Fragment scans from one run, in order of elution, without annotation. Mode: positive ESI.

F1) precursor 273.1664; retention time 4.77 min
72.081 = 397
79.054 = 1000
79.078 = 48
93.043 = 236

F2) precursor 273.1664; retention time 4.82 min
86.096 = 240
169.096 = 193
182.140 = 28
273.166 = 1000

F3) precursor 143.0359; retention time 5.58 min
41.038 = 153
43.017 = 123
60.986 = 1000
61.022 = 22

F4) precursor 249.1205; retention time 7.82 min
75.368 = 184
75.401 = 122
76.029 = 386
91.052 = 1000

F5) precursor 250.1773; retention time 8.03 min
152.002 = 209
204.059 = 206
214.360 = 81
250.179 = 1000

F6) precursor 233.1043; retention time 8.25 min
75.026 = 108
75.464 = 79
105.069 = 480
147.523 = 1000
147.557 = 69
147.580 = 22
165.090 = 638

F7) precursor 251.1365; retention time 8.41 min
95.095 = 33
124.229 = 73
180.008 = 724
251.137 = 1000

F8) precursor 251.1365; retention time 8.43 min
55.054 = 1000
79.052 = 943
79.079 = 49
91.170 = 163

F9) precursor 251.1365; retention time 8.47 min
133.245 = 997
205.372 = 97
235.868 = 1000

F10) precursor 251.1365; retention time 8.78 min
56.965 = 369
56.975 = 90
251.135 = 1000

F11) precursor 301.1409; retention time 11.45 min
245.079 = 375
245.409 = 50
246.698 = 56
301.138 = 1000

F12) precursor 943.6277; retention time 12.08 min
483.308 = 204
484.309 = 13
943.628 = 1000

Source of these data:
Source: Aspergillus section Flavi
MS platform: Agilent Quadrupole Time-of-Flight LC/MS
Time: 7 days
Material: agar culture plugs
Extract: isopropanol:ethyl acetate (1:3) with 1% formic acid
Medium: Czapek yeast agar (CYA)
Dataset: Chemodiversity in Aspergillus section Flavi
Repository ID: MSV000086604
